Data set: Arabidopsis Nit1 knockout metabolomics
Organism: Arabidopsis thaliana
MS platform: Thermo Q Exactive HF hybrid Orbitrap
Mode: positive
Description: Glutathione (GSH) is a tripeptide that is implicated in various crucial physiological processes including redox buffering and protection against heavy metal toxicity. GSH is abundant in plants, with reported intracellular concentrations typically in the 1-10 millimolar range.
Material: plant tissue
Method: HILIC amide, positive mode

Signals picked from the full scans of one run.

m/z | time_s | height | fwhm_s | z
382.1610 | 393 | 1.7e6 | 2 | -
88.2817 | 393 | 1.5e6 | 2 | -
464.1683 | 393 | 1.4e6 | 2 | -
313.1500 | 393 | 1.4e6 | 2 | -
130.0976 | 393 | 1.3e6 | 4 | -
175.0392 | 393 | 1.2e6 | 2 | -
441.1792 | 393 | 3.9e6 | 2 | 1
193.1260 | 393 | 1.9e6 | 2 | -
73.0649 | 393 | 1.7e6 | 2 | -
352.1033 | 393 | 1.2e6 | 3 | -
700.2824 | 394 | 1.9e6 | 2 | 1
539.1770 | 394 | 1.8e6 | 3 | 1
381.1404 | 394 | 9.8e6 | 3 | 1
96.0809 | 394 | 9.0e6 | 3 | 1
184.1157 | 394 | 8.9e6 | 3 | 1
185.1234 | 394 | 5.6e6 | 3 | 1
138.1279 | 394 | 5.4e6 | 3 | 1
136.1123 | 394 | 4.5e6 | 3 | 1
103.5383 | 394 | 4.0e6 | 3 | -
103.5405 | 394 | 2.8e6 | 3 | -
63.0258 | 394 | 2.1e6 | 3 | -
118.0652 | 394 | 2.0e6 | 32 | -
134.0965 | 394 | 1.8e6 | 3 | -
110.0966 | 394 | 1.7e6 | 3 | -
63.0269 | 394 | 1.7e6 | 3 | -
234.0983 | 395 | 6.4e6 | 3 | 1
170.0999 | 395 | 2.0e6 | 3 | -
180.0691 | 395 | 1.7e6 | 3 | -
218.1212 | 395 | 1.5e6 | 4 | -
358.1501 | 395 | 9.4e6 | 3 | 1
179.1068 | 395 | 5.8e6 | 4 | 1
163.1119 | 395 | 2.7e6 | 4 | -
207.1019 | 395 | 1.4e6 | 4 | -
105.0700 | 395 | 1.3e6 | 4 | -
341.1236 | 396 | 1.7e6 | 4 | -
133.1013 | 396 | 1.1e6 | 3 | -
100.0758 | 397 | 6.5e6 | 3 | -
443.2981 | 397 | 3.7e6 | 3 | 1
339.1191 | 397 | 9.6e6 | 3 | 1
524.1769 | 397 | 3.3e6 | 5 | 1
490.1924 | 397 | 1.4e6 | 5 | 1
232.1199 | 397 | 1.1e6 | 29 | -
441.1032 | 398 | 2.3e6 | 2 | 1
141.0005 | 398 | 1.8e6 | 15 | -
222.0433 | 398 | 1.4e6 | 3 | -
216.0857 | 398 | 4.7e6 | 15 | -
196.0556 | 398 | 2.5e6 | 3 | -
235.1114 | 398 | 2.1e6 | 3 | -
176.0742 | 399 | 1.0e7 | 2 | 1
145.1085 | 399 | 7.8e6 | 3 | -
100.0758 | 399 | 7.2e6 | 1 | -
161.0632 | 399 | 3.4e6 | 2 | -
74.0965 | 399 | 3.1e6 | 4 | 1
256.1393 | 399 | 3.0e6 | 3 | -
148.0791 | 399 | 2.4e6 | 3 | -
122.0714 | 399 | 2.3e6 | 4 | -
198.0873 | 399 | 2.0e6 | 3 | -
373.1465 | 399 | 1.8e6 | 3 | -
391.1208 | 399 | 1.8e6 | 3 | 1
130.0864 | 399 | 1.8e6 | 3 | -
239.1127 | 399 | 1.6e6 | 2 | -
225.0760 | 399 | 1.4e6 | 3 | -
231.1339 | 399 | 1.4e6 | 3 | -
84.0809 | 399 | 1.3e6 | 3 | -
102.1279 | 399 | 1.2e6 | 13 | -
424.1816 | 399 | 1.2e6 | 2 | -
352.1606 | 399 | 9.9e6 | 2 | 1
130.0500 | 399 | 5.4e6 | 8 | 1
303.1454 | 399 | 3.1e6 | 3 | 1
362.1087 | 399 | 1.9e6 | 3 | -
203.1296 | 399 | 1.5e6 | 11 | -
210.0613 | 399 | 1.1e6 | 2 | -
191.0851 | 400 | 5.6e6 | 2 | 1
240.0716 | 400 | 4.9e6 | 2 | -
185.0446 | 400 | 4.3e6 | 2 | -
240.1015 | 400 | 4.0e6 | 5 | 1
160.0605 | 400 | 3.9e6 | 3 | -
199.0634 | 400 | 3.4e6 | 3 | -
240.1457 | 400 | 1.9e6 | 3 | -
380.1918 | 400 | 1.7e6 | 2 | -
554.1873 | 400 | 1.6e6 | 3 | 1
81.0339 | 400 | 1.5e6 | 2 | -
170.1177 | 400 | 1.4e6 | 3 | -
128.0707 | 400 | 1.1e6 | 3 | -
265.1121 | 400 | 9.9e6 | 5 | 1
191.1432 | 400 | 5.0e6 | 3 | 1
335.0611 | 400 | 3.5e6 | 3 | 1
431.0018 | 400 | 2.8e6 | 2 | 1
560.2343 | 400 | 2.6e6 | 3 | 1
471.1767 | 400 | 2.6e6 | 3 | 1
91.0290 | 400 | 2.0e6 | 2 | -
190.1075 | 400 | 1.9e6 | 4 | 1
397.1608 | 400 | 1.5e6 | 2 | 1
217.1185 | 400 | 1.4e6 | 3 | -
91.0308 | 400 | 1.3e6 | 2 | -
454.2288 | 400 | 1.2e6 | 3 | -
332.1343 | 401 | 7.3e6 | 3 | 1
369.0795 | 401 | 4.1e6 | 2 | 1
588.2658 | 401 | 3.6e6 | 2 | 1
352.1030 | 401 | 3.0e6 | 3 | 1
412.2185 | 401 | 1.1e6 | 3 | -
212.1284 | 401 | 5.0e6 | 2 | -
230.1524 | 401 | 2.6e6 | 2 | -
104.1071 | 401 | 2.5e6 | 5 | -
260.1905 | 401 | 2.0e6 | 3 | 1
111.0918 | 401 | 1.5e6 | 8 | -
183.1495 | 401 | 1.5e6 | 2 | -
265.1216 | 401 | 1.4e6 | 2 | -
279.9681 | 401 | 1.2e6 | 3 | -
355.1868 | 401 | 8.0e6 | 2 | 1
424.2116 | 401 | 6.9e6 | 2 | 1
74.0965 | 401 | 4.1e6 | 3 | -
209.0845 | 401 | 3.7e6 | 4 | -
328.1969 | 401 | 2.2e6 | 2 | -
146.0635 | 401 | 2.2e6 | 12 | -
400.2447 | 401 | 2.1e6 | 2 | 1
293.1135 | 401 | 2.1e6 | 2 | -
254.1171 | 401 | 1.8e6 | 4 | -
358.0995 | 401 | 1.5e6 | 2 | -
386.1449 | 401 | 1.4e6 | 4 | 1
213.1350 | 401 | 1.4e6 | 7 | -
100.1122 | 401 | 1.4e6 | 3 | -
234.0199 | 402 | 8.4e6 | 3 | 1
160.0758 | 402 | 2.0e6 | 3 | 1
377.0750 | 402 | 5.1e6 | 2 | 1
95.0605 | 402 | 4.7e6 | 2 | 1
292.1328 | 402 | 4.3e6 | 2 | 1
321.0950 | 402 | 2.6e6 | 2 | -
338.1382 | 402 | 2.5e6 | 2 | -
393.1427 | 402 | 2.5e6 | 2 | 1
144.0788 | 403 | 1.8e6 | 3 | -
112.8958 | 403 | 3.4e6 | 2 | -
343.0429 | 403 | 1.1e6 | 3 | -
74.0965 | 404 | 3.7e6 | 4 | 1
130.0500 | 404 | 3.3e6 | 6 | -
385.1067 | 404 | 2.7e6 | 2 | 1
223.0538 | 404 | 1.6e6 | 3 | -
181.0375 | 404 | 9.8e6 | 2 | -
100.0758 | 404 | 7.4e6 | 10 | -
129.1387 | 404 | 1.1e6 | 7 | -
132.1213 | 404 | 8.2e6 | 3 | 1
188.0707 | 404 | 6.2e6 | 3 | 1
124.9227 | 404 | 2.9e6 | 2 | -
396.1504 | 404 | 2.2e6 | 2 | 1
117.1023 | 404 | 1.3e6 | 3 | -
210.0797 | 404 | 1.3e6 | 2 | -
417.0796 | 404 | 1.1e6 | 2 | 1
243.0532 | 405 | 2.4e6 | 3 | 1
281.0091 | 405 | 2.2e6 | 3 | 1
325.9596 | 406 | 2.8e6 | 3 | 1
409.9210 | 406 | 2.6e6 | 2 | 1
103.0543 | 406 | 2.3e6 | 3 | 1
380.2182 | 406 | 1.8e6 | 3 | 1
202.9179 | 406 | 1.7e6 | 3 | -
317.1548 | 407 | 2.5e6 | 2 | 2
581.1635 | 407 | 3.4e6 | 3 | 1
560.2342 | 407 | 2.6e6 | 3 | 1
76.0758 | 408 | 1.7e6 | 2 | -
417.0352 | 408 | 2.0e6 | 4 | 1
137.0632 | 409 | 4.0e6 | 3 | 1
299.1162 | 409 | 4.0e6 | 3 | 1
163.0901 | 410 | 3.0e6 | 4 | 1
422.1661 | 410 | 2.3e6 | 3 | 1
443.0954 | 410 | 3.7e6 | 3 | 1
304.0795 | 411 | 1.3e6 | 3 | -
240.0821 | 412 | 2.5e6 | 19 | -
160.1082 | 412 | 7.1e6 | 3 | 1
144.1020 | 412 | 3.0e6 | 4 | 1
208.0139 | 413 | 9.4e6 | 3 | 1
86.0965 | 413 | 4.9e6 | 3 | 1
291.9752 | 413 | 1.9e6 | 3 | 1
242.0614 | 413 | 5.6e6 | 3 | 1
518.0591 | 413 | 5.6e6 | 3 | 1
182.0580 | 413 | 4.9e6 | 4 | 1
400.1462 | 413 | 4.4e6 | 3 | 1
238.0932 | 413 | 3.3e6 | 3 | 1
438.1021 | 413 | 2.7e6 | 3 | 1
639.9763 | 413 | 2.4e6 | 3 | 1
79.9898 | 413 | 1.7e6 | 14 | -
204.1056 | 414 | 1.8e6 | 3 | 1
122.9203 | 414 | 1.2e6 | 6 | -
123.9279 | 414 | 2.2e6 | 7 | -
100.0758 | 415 | 2.9e6 | 2 | -
307.0791 | 415 | 1.2e6 | 3 | -
229.0661 | 416 | 2.3e6 | 3 | -
392.0746 | 417 | 1.7e6 | 3 | 1
354.1184 | 417 | 1.2e6 | 3 | 1
201.0890 | 417 | 1.1e6 | 17 | -
122.9299 | 418 | 2.0e6 | 9 | -
254.0433 | 418 | 2.0e6 | 9 | 1
234.1257 | 418 | 1.9e6 | 16 | -
710.6549 | 419 | 2.7e6 | 8 | 1
626.6933 | 419 | 4.3e6 | 9 | 1
794.6162 | 419 | 1.8e6 | 8 | 1
210.8824 | 419 | 1.7e6 | 10 | -
546.7283 | 419 | 1.6e6 | 9 | 1
294.8434 | 419 | 4.4e6 | 9 | 1
253.0493 | 419 | 2.8e6 | 9 | -
126.9209 | 419 | 2.1e6 | 9 | -
462.7664 | 419 | 1.6e6 | 9 | -
